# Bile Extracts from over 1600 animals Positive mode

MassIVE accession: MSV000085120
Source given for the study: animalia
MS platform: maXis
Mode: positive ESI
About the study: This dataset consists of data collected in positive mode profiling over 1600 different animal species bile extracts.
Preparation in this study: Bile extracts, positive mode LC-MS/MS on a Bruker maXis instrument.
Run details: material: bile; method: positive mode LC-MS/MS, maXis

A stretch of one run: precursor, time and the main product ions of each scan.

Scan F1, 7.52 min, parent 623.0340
289.9456 141, 329.9706 68, 331.9572 149, 333.9543 66, 351.9662 117, 353.9473 64, 393.9667 332, 411.9786 65, 413.9795 137, 415.9636 145, 455.9822 244, 457.9682 69, 475.9932 230, 477.9906 348, 540.0075 1000, 541.0087 126, 558.0189 326, 623.0327 839

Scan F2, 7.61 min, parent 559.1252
149.0228 29, 150.0244 32, 159.0798 41, 203.0619 34, 204.0797 28, 223.0581 36, 224.0664 40, 225.0397 37, 226.0618 27, 227.0359 27, 285.0141 36, 287.0067 49, 287.9847 25, 299.0676 52, 301.0584 48, 302.0635 30, 357.0648 27, 559.1306 1000

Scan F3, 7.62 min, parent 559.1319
121.0220 39, 134.0836 41, 149.0252 173, 150.0332 142, 159.0829 128, 160.0845 110, 161.0420 55, 161.0837 60, 203.0729 425, 204.0752 175, 205.0852 93, 224.0670 61, 225.0387 76, 239.9910 43, 277.1917 39, 300.0498 77, 355.0742 55, 559.1251 1000

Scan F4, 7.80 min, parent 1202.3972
184.0732 462, 625.5189 82, 781.5694 72, 782.5679 179, 783.3425 76, 783.5739 165, 786.5376 68, 786.6187 95, 787.6111 72, 808.4175 103, 808.5878 1000, 809.5978 420, 810.5070 91, 810.6000 176, 813.6642 77, 832.5668 72, 837.6921 80, 867.5356 80

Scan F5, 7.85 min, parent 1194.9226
146.9657 55, 146.9873 104, 184.0757 453, 603.5349 40, 625.5119 93, 626.4981 33, 749.4543 91, 749.5265 194, 750.5066 90, 751.5214 53, 782.5891 51, 783.5792 61, 786.5998 76, 808.4283 70, 808.5837 1000, 809.5924 562, 810.5773 143, 811.5894 40

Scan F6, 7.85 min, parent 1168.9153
146.9834 79, 184.0758 534, 599.5002 115, 723.4980 305, 724.4965 213, 725.5326 63, 749.5286 81, 760.6040 108, 780.5663 125, 782.5715 1000, 783.5727 599, 784.5186 60, 784.5817 147, 786.5974 83, 808.4618 65, 808.5903 241, 809.5391 78, 809.5967 99

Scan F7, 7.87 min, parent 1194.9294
146.9840 146, 184.0764 621, 198.0936 96, 625.5127 183, 626.5251 116, 749.5073 275, 750.4716 104, 750.5113 152, 751.5225 81, 782.5759 108, 784.5596 75, 786.5954 126, 787.6158 94, 808.4995 275, 808.5730 1000, 809.5896 574, 810.5609 76, 811.5998 99

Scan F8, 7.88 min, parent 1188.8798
146.9857 175, 184.0752 1000, 625.5067 109, 723.4848 105, 749.4393 76, 749.5160 140, 782.4167 70, 782.5710 362, 783.5060 61, 783.5905 111, 786.6038 154, 787.6154 69, 808.4716 92, 808.5812 722, 809.5002 80, 809.5855 426, 810.5476 82, 810.5922 74

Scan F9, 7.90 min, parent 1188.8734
146.9819 140, 184.0760 1000, 185.0802 99, 625.5103 98, 749.5119 148, 750.5256 94, 780.5702 51, 782.5645 307, 783.5394 95, 783.6246 57, 786.5508 89, 786.6012 144, 787.5742 62, 787.6301 57, 808.4796 65, 808.5754 527, 809.5941 251, 810.5997 119

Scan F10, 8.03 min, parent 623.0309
287.9517 54, 289.9417 123, 292.9287 58, 331.9499 96, 351.9552 130, 353.9460 68, 373.9649 76, 393.9640 194, 411.9807 66, 413.9755 149, 415.9651 142, 455.9873 225, 475.9864 163, 477.9812 358, 540.0053 1000, 540.9976 88, 558.0170 309, 623.0309 747

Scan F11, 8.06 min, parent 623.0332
125.9960 116, 287.9441 80, 289.9385 90, 309.9491 77, 329.9585 78, 331.9549 253, 351.9590 122, 393.9637 265, 413.9790 178, 415.9654 108, 455.9873 220, 475.9951 368, 477.9900 418, 540.0078 961, 541.0048 104, 557.9502 87, 558.0124 370, 623.0282 1000

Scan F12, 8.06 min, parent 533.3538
126.0327 52, 126.0576 168, 138.0585 167, 144.0291 55, 144.0710 368, 168.0648 85, 186.0799 208, 187.0776 66, 204.0874 60, 252.2667 73, 264.2706 1000, 265.2692 147, 282.2403 62, 282.2865 152, 329.2585 51, 520.4305 53, 520.4849 72, 520.5151 83

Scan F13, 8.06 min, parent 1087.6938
184.0689 141, 204.0792 113, 264.2613 66, 492.2110 56, 509.2431 56, 749.5149 121, 782.5585 93, 790.6890 57, 808.5812 236, 809.5927 124, 819.2549 54, 832.5754 60, 1087.6942 1000

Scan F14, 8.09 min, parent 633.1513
151.0258 17, 223.0578 24, 224.0551 33, 225.0424 30, 226.0621 27, 227.0415 46, 285.9627 17, 287.0159 29, 298.8981 17, 299.0633 26, 300.0767 42, 301.0646 38, 302.9926 21, 305.0237 26, 356.0798 17, 357.0693 42, 374.0970 18, 633.1506 1000

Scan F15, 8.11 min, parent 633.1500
223.0161 31, 223.0667 43, 224.0705 30, 225.0394 42, 240.1029 29, 301.0570 48, 355.0617 61, 356.0662 32, 357.0660 53, 361.0185 36, 373.0430 44, 549.4100 31, 633.1497 1000

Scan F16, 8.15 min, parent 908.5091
146.9780 40, 184.0747 31, 246.9114 63, 264.2722 28, 283.0148 75, 303.9860 73, 304.9824 33, 305.9807 1000, 306.9844 199, 307.9721 28, 308.0006 25, 342.7421 25, 502.3187 40, 604.5312 38, 625.5200 48, 750.4540 25, 808.5552 32, 908.5081 154

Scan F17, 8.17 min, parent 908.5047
103.0958 28, 146.9807 50, 184.0751 36, 246.9033 29, 281.9964 30, 283.0159 85, 304.9978 30, 305.9794 1000, 306.9779 182, 307.9813 78, 341.3088 28, 603.4679 33, 603.5249 51, 626.2271 26, 749.5176 38, 783.5528 26, 906.5104 27, 908.4989 190

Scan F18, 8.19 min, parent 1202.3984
146.9822 136, 184.0771 532, 625.4382 48, 625.5344 102, 724.5101 49, 749.5057 390, 750.5084 205, 782.5763 109, 783.5988 82, 786.5998 98, 808.4180 62, 808.5823 1000, 809.5867 568, 810.5857 139, 811.6400 57, 832.5758 78, 835.6585 51, 836.6027 49

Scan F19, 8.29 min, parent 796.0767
124.9999 23, 146.9820 74, 184.0754 1000, 185.0770 44, 577.5094 23, 625.4882 40, 625.5292 64, 626.4960 23, 655.5499 41, 723.4912 41, 749.5059 76, 750.4948 38, 751.5002 34, 782.5712 69, 786.5599 88, 786.6113 120, 787.5936 54, 788.6085 33

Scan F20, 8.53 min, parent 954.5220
146.9883 188, 184.0749 1000, 185.0822 78, 305.9753 117, 306.9836 47, 625.4240 38, 626.5303 48, 723.4850 56, 749.5028 79, 782.5156 56, 782.5553 54, 783.5833 39, 786.6175 49, 787.6179 40, 788.6125 52, 808.5925 164, 809.4846 45, 908.5166 44

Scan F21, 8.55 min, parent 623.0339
289.9407 101, 329.9570 85, 331.9579 174, 351.9607 142, 352.9309 82, 393.9702 260, 395.9650 92, 413.9729 231, 415.9667 143, 455.9866 131, 457.9812 81, 475.9796 239, 477.9925 498, 539.9028 92, 540.0047 1000, 541.0084 82, 558.0175 379, 623.0342 788

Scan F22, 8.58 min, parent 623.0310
289.9395 103, 290.9283 56, 331.9565 153, 333.9515 60, 351.9626 121, 393.9744 166, 395.9597 100, 413.9744 216, 415.9758 168, 416.9527 68, 455.9788 137, 457.9941 81, 475.9973 305, 477.9936 344, 540.0057 805, 541.0129 144, 558.0191 265, 623.0355 1000

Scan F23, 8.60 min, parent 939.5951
146.9864 65, 184.0718 30, 243.9481 19, 305.9679 44, 306.9880 25, 465.2474 19, 562.2643 17, 583.2723 17, 625.5177 20, 662.4062 19, 749.4949 24, 750.5170 24, 751.4896 19, 808.5793 62, 809.5880 25, 810.5927 17, 937.5890 81, 939.5977 1000

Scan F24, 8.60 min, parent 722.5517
107.0922 23, 124.9981 22, 184.0289 34, 184.0737 503, 185.0767 84, 187.0805 24, 251.2360 33, 253.2508 22, 256.2545 22, 265.2502 24, 282.2742 29, 385.2653 97, 386.2906 49, 560.4922 30, 603.5300 28, 666.4539 27, 716.4744 22, 722.5484 1000

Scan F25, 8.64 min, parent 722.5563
98.9807 40, 109.1113 45, 123.0843 39, 133.1020 51, 164.0015 40, 184.0747 1000, 185.0809 216, 186.0865 43, 195.0078 36, 199.1335 38, 251.2328 54, 310.2985 40, 385.2678 190, 386.2817 50, 402.3283 38, 461.0578 37, 540.4542 42, 722.5566 786

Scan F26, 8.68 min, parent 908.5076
104.1134 28, 146.9853 41, 164.0107 23, 282.9800 24, 283.0244 75, 289.9846 47, 303.9867 47, 305.9804 1000, 306.9768 148, 307.9751 53, 603.5099 25, 603.5505 53, 749.5083 27, 782.5693 23, 908.5198 130

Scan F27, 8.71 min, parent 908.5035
104.1091 35, 146.9838 42, 282.9758 24, 283.0202 99, 303.9831 51, 305.9767 1000, 306.9435 41, 306.9834 135, 307.9797 26, 603.4945 20, 603.5407 27, 604.5362 26, 625.5204 23, 782.5793 27, 808.5871 20, 809.5810 28, 908.5163 174

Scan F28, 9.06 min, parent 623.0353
158.9687 92, 289.9433 213, 291.9287 106, 331.9508 176, 351.9613 136, 393.9711 362, 413.9770 182, 415.9577 186, 455.9923 187, 457.9820 97, 475.9287 114, 475.9923 246, 477.9937 355, 478.9629 113, 540.0043 1000, 541.0121 114, 558.0109 295, 623.0337 953

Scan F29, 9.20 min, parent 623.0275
123.9992 83, 289.9366 176, 329.9653 113, 331.9558 154, 333.9482 92, 351.9647 149, 393.9700 344, 413.9655 166, 415.9470 187, 415.9805 204, 455.9878 364, 475.9920 256, 477.9808 347, 478.9711 106, 539.9381 224, 540.0038 1000, 541.0016 194, 558.0157 516

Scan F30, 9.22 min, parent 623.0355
226.9498 131, 245.9445 136, 290.9003 113, 290.9301 118, 331.9482 150, 371.9627 113, 393.9696 319, 413.9637 232, 415.9788 206, 455.9818 428, 457.9782 117, 475.9862 247, 477.9945 398, 539.9111 106, 539.9992 807, 541.0051 137, 558.0131 318, 623.0354 1000

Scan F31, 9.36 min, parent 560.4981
120.9868 29, 164.9173 29, 184.8841 31, 226.9509 34, 268.8171 25, 286.8334 25, 289.9047 25, 560.4948 1000

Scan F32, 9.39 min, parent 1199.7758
294.9399 53, 362.9273 68, 729.1887 57, 761.7257 66, 825.0122 53, 919.5574 59, 1197.6569 74, 1197.7706 224, 1199.7784 1000

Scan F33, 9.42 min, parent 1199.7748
244.8415 33, 292.1655 29, 808.5735 29, 921.5904 37, 1197.7333 43, 1197.8031 35, 1199.7791 1000

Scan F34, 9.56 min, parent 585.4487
138.9124 54, 176.0661 77, 184.8869 77, 213.0934 56, 216.9249 117, 250.1727 61, 334.1735 59, 373.1457 52, 529.3933 66, 530.3630 63, 530.3988 63, 585.4500 1000

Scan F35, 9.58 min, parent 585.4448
148.8965 53, 158.9529 53, 159.9710 52, 175.0351 62, 216.9274 53, 226.9522 69, 273.1517 54, 418.2487 53, 529.3938 101, 585.4464 1000

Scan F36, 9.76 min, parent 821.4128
226.9548 21, 685.2072 25, 685.2616 28, 685.4379 1000, 686.4420 452, 687.4476 105

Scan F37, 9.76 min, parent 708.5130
158.9656 107, 439.1994 263, 440.2063 94, 495.2689 1000, 496.2173 86, 496.2641 329, 551.3270 902, 552.2625 120, 552.3354 341, 553.3338 108, 607.3279 166, 607.3851 841, 608.3873 290, 609.4169 92, 663.4494 435, 664.3935 104, 664.4474 291, 665.4621 143

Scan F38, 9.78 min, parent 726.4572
685.4321 1000, 686.4365 465, 687.4397 124

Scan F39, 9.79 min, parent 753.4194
158.9588 36, 172.9761 43, 184.8958 35, 216.9259 46, 439.1576 49, 495.2595 66, 552.3303 46, 607.3933 41, 615.4863 71, 619.5374 48, 685.1748 42, 685.4318 1000, 686.3476 93, 686.4354 365, 687.4315 114

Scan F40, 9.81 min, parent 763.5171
101.0584 71, 101.0740 132, 102.1346 65, 135.0037 47, 158.9749 152, 184.0290 49, 184.0748 1000, 185.0798 196, 200.9549 48, 218.9242 73, 226.9486 148, 232.9231 53, 243.0059 48, 496.3605 52, 516.9521 47, 552.3168 51, 559.5068 58, 760.6078 51

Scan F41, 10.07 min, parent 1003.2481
167.0573 117, 226.9557 169, 287.0111 68, 299.0564 64, 300.0440 100, 323.9692 75, 355.0685 117, 356.0627 109, 357.0722 83, 360.0323 117, 362.9055 64, 371.0914 66, 372.1028 86, 373.0814 66, 430.1005 75, 431.0817 64, 808.5709 135, 1003.2457 1000

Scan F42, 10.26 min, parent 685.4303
105.0810 45, 106.9535 48, 158.9417 81, 158.9683 111, 175.9514 54, 343.2451 44, 359.0184 77, 360.0294 53, 437.2114 44, 617.4271 67, 617.5054 196, 618.4695 52, 618.5111 51, 619.4390 47, 620.4771 45, 683.3817 63, 685.4303 1000

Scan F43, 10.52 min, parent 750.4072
135.0139 36, 158.9622 34, 175.0307 31, 184.0726 30, 226.9470 69, 294.9514 31, 616.5862 35, 682.3730 38, 693.3650 43, 709.3807 1000, 710.2283 34, 710.2729 39, 710.3855 505, 711.2437 37, 711.3887 488, 712.3167 51, 712.3625 127, 712.4025 110

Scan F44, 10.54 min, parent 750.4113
158.9698 30, 176.0673 35, 216.9334 48, 226.9406 63, 616.5603 86, 617.5204 33, 617.5722 51, 693.3267 41, 709.3831 1000, 710.2224 35, 710.3855 399, 711.1674 47, 711.2363 38, 711.3087 97, 711.3822 507, 712.3410 101, 712.3802 159, 750.4114 100

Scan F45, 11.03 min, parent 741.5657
158.9594 54, 327.2226 41, 673.3632 79, 673.5709 1000, 674.5742 553, 675.5840 203, 676.5718 43

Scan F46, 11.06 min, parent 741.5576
226.9299 45, 268.0688 50, 335.1772 43, 431.3089 46, 673.4568 159, 673.4920 153, 673.5720 1000, 674.5756 330, 675.5363 126, 675.5759 136, 676.4323 48, 676.5358 43

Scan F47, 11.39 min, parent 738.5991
268.9659 44, 367.2480 97, 598.9578 41, 670.6142 1000, 671.4998 95, 671.6235 358, 672.6175 99, 673.4415 60, 673.5830 129, 674.5020 54, 674.6126 125, 735.6028 58, 736.6082 54

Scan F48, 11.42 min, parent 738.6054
226.9463 103, 367.2482 131, 448.0584 43, 670.4642 38, 670.6160 1000, 671.5971 447, 671.6217 448, 672.5899 133, 672.6329 187, 673.5745 84, 674.5874 85, 735.4780 40, 736.5884 103

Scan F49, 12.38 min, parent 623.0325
204.9776 64, 247.9382 60, 269.9326 65, 289.9448 70, 290.9203 67, 331.9529 130, 351.9411 64, 393.9738 184, 413.9740 107, 415.9733 110, 455.9840 265, 457.9538 62, 475.9950 179, 477.9880 361, 540.0033 1000, 541.0026 128, 558.0162 375, 623.0308 914

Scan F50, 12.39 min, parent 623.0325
287.9530 82, 289.9499 71, 331.9541 149, 333.9511 71, 351.9598 85, 353.9498 63, 393.9675 257, 413.9763 132, 415.9720 132, 455.9889 236, 457.9826 127, 475.9914 214, 477.9890 396, 540.0052 1000, 541.0076 120, 558.0225 366, 559.0134 72, 623.0324 802

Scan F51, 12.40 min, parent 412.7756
163.0209 103, 184.0772 54, 198.9716 51, 224.9494 59, 244.9964 46, 266.8958 57, 319.1884 179, 337.0534 76, 337.1147 48, 337.2044 1000, 338.2079 233, 339.2105 59, 341.2314 59, 349.2222 43, 355.2160 168, 359.2532 57, 360.2235 55, 360.2579 43

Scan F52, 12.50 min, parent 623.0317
289.9447 98, 291.9405 84, 331.9529 153, 351.9584 116, 353.9513 66, 373.9604 58, 393.9717 244, 395.9685 70, 413.9769 185, 415.9744 121, 455.9895 235, 457.9780 101, 475.9953 233, 477.9871 434, 540.0061 1000, 541.0054 90, 558.0158 310, 623.0327 873

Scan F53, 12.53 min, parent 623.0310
125.9953 62, 287.9425 62, 289.9447 68, 331.9533 115, 351.9591 99, 393.9663 259, 413.9727 123, 415.9696 114, 455.9895 216, 457.9860 90, 475.9896 239, 477.9901 387, 478.9834 61, 540.0054 1000, 541.0099 111, 558.0175 288, 559.0193 55, 623.0311 885

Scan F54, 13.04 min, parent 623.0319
269.9372 69, 289.9414 73, 290.9300 61, 291.9401 58, 331.9525 132, 351.9603 92, 393.9703 241, 413.9789 182, 415.9723 156, 455.9878 220, 457.9876 92, 475.9958 263, 477.9889 439, 478.9767 56, 540.0057 1000, 541.0126 121, 558.0192 325, 623.0309 901

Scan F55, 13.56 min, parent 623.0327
289.9451 109, 329.9582 71, 331.9515 122, 333.9526 59, 351.9538 108, 353.9554 72, 393.9706 246, 413.9785 164, 415.9738 148, 455.9852 243, 457.9845 82, 475.9946 282, 477.9873 444, 478.9792 68, 540.0049 1000, 541.0128 116, 558.0169 394, 623.0309 886

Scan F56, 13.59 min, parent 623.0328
289.9431 82, 290.9277 62, 329.9564 65, 331.9518 167, 351.9591 131, 353.9523 71, 373.9644 63, 393.9712 245, 413.9806 189, 415.9687 114, 455.9863 215, 457.9828 94, 475.9910 236, 477.9904 416, 540.0054 1000, 541.0142 123, 558.0168 361, 623.0303 961
